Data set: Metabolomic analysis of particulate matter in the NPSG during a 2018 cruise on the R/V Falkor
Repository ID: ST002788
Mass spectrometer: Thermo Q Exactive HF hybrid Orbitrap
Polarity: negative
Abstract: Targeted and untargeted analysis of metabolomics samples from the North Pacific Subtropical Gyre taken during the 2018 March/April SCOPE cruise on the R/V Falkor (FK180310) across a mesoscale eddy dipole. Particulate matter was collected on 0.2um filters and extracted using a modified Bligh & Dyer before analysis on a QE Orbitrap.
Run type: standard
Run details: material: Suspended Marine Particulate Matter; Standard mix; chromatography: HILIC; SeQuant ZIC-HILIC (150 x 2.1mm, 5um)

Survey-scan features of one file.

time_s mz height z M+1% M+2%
687 98.966 9.9e4 - - -
687 250.963 8.8e4 - - -
687 96.008 8.2e4 - - -
688 136.051 4.8e5 - - -
688 152.001 4.2e5 - - -
688 129.055 2.3e5 - - -
688 92.959 1.4e5 - - -
690 61.017 3.9e5 - - -
690 135.970 1.5e5 - - -
690 172.957 1.4e5 - - -
690 187.026 1.0e5 - - -
690 152.970 7.8e4 - - -
692 244.016 2.4e5 - - -
693 128.034 5.6e5 - - -
693 61.027 2.6e5 - - -
693 188.023 1.8e5 - - -
693 84.008 1.2e5 - - -
694 102.055 4.5e5 - - -
694 60.966 3.6e5 - - -
694 99.044 1.8e5 - - -
694 189.040 1.6e5 - - -
694 60.974 1.5e5 - - -
695 191.056 2.6e5 - - -
695 177.077 1.8e5 - - -
695 203.093 1.0e5 - - -
695 183.067 8.8e4 - - -
695 143.070 8.7e4 - - -
696 196.025 1.0e5 - - -
696 184.062 9.1e4 - - -
696 206.952 4.1e5 - - -
696 227.325 1.8e5 - - -
696 303.057 1.3e5 - - -
696 117.003 9.7e4 - - -
697 194.996 3.1e5 - - -
697 203.056 2.9e5 - - -
697 221.066 1.5e5 - - -
697 161.081 1.5e5 - - -
697 339.024 1.2e5 - - -
697 192.976 8.6e4 - - -
697 173.008 8.2e4 - - -
698 161.045 5.5e5 - - -
699 277.129 7.4e4 - - -
701 259.119 8.8e4 - - -
702 249.970 1.5e5 - - -
702 101.034 1.4e5 - - -
702 174.974 9.3e4 - - -
703 144.056 1.8e5 - - -
703 146.071 1.8e5 - - -
703 142.962 8.7e4 - - -
704 61.027 2.6e5 - - -
704 149.994 8.1e4 - - -
705 134.960 3.7e5 - - -
705 375.119 2.2e5 - - -
705 133.040 1.3e5 - - -
705 152.970 9.9e4 - - -
705 190.073 9.4e4 - - -
705 82.029 4.0e5 - - -
705 363.079 3.3e5 - - -
705 177.040 1.4e5 - - -
705 108.055 9.2e4 - - -
706 352.146 1.7e5 - - -
706 149.046 1.6e5 - - -
706 146.035 1.3e5 - - -
706 76.997 1.2e5 - - -
706 250.963 1.1e5 - - -
706 98.966 9.0e4 - - -
706 171.138 7.5e4 - - -
706 112.039 6.8e4 - - -
707 60.974 1.7e5 - - -
707 207.953 1.3e5 - - -
708 131.035 3.0e5 - - -
708 172.062 1.7e5 - - -
708 78.918 1.4e5 - - -
708 201.077 1.4e5 - - -
708 60.978 1.3e5 - - -
708 215.092 1.1e5 - - -
708 185.046 8.8e4 - - -
709 105.045 4.4e5 - - -
709 61.027 2.4e5 - - -
709 137.035 1.3e5 - - -
709 158.963 8.4e4 - - -
710 123.055 2.9e5 - - -
710 138.066 1.5e5 - - -
710 213.073 1.1e5 - - -
710 164.046 1.0e5 - - -
711 132.029 5.4e5 - - -
711 310.898 1.0e5 - - -
712 135.944 3.5e5 - - -
712 255.233 2.8e5 - - -
712 202.073 1.2e5 - - -
712 83.993 9.3e4 - - -
713 172.009 2.0e5 - - -
713 99.008 9.8e4 - - -
714 60.869 4.8e5 - - -
714 61.010 1.8e5 - - -
714 61.004 1.5e5 - - -
714 84.008 1.3e5 - - -
714 243.036 1.2e5 - - -
714 192.976 1.0e5 - - -
714 68.013 5.8e5 - - -
